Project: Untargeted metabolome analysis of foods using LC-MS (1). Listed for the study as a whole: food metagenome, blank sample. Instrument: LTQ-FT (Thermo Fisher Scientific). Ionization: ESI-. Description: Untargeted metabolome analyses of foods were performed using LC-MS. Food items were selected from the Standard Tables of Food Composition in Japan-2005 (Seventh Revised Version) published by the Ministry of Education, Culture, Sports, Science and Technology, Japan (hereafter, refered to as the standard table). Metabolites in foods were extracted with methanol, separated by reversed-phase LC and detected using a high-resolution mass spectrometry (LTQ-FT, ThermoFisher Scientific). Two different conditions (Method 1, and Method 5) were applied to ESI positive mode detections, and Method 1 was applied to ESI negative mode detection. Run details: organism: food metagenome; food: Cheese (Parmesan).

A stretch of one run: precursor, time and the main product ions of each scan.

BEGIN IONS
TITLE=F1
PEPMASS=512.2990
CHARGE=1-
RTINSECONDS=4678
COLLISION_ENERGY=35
227.261 2
452.270 100
END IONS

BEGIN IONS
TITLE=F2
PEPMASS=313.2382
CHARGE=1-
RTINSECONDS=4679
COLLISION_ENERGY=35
183.113 4
184.123 5
185.148 3
267.329 3
269.322 18
278.224 8
279.171 4
295.253 3
296.275 20
297.312 100
END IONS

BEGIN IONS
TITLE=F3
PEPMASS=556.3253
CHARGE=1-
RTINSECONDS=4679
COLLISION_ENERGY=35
227.225 10
452.348 92
464.726 4
482.279 7
496.323 100
510.257 6
517.964 3
520.067 10
537.821 3
538.448 6
END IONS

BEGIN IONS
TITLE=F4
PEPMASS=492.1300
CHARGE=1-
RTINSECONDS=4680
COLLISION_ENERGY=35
454.235 46
455.397 19
456.229 100
END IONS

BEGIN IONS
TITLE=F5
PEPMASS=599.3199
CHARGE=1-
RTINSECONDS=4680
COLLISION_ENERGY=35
241.110 26
315.129 9
419.321 41
437.452 26
452.394 9
479.307 24
495.319 7
537.544 11
553.327 8
581.341 100
END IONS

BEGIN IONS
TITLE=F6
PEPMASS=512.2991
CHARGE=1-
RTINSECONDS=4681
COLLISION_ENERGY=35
452.283 100
END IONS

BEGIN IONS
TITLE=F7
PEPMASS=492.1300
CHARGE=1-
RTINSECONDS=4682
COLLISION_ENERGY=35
446.399 3
454.206 36
455.265 20
456.221 100
457.269 4
END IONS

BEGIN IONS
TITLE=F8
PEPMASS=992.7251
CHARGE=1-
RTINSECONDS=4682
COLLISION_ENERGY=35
453.414 38
524.400 61
623.351 38
717.574 43
725.454 70
740.226 62
829.504 51
906.205 66
939.511 46
958.790 100
END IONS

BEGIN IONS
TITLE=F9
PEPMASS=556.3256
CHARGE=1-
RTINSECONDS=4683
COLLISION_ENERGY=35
227.099 4
325.296 3
339.742 3
403.440 4
452.388 100
492.277 8
496.388 92
518.094 9
519.927 20
538.280 3
END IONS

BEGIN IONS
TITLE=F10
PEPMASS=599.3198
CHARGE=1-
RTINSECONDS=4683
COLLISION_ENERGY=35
241.082 35
283.253 55
315.246 19
355.183 5
419.294 64
437.453 20
479.408 15
537.338 6
563.375 8
581.428 100
END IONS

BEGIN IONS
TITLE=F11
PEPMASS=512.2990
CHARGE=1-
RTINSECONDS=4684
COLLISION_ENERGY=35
452.289 100
END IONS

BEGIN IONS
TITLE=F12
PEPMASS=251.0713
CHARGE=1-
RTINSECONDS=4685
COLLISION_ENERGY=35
180.870 4
195.210 7
207.101 100
208.221 8
209.209 19
214.898 45
220.917 7
224.173 8
233.103 15
235.106 6
END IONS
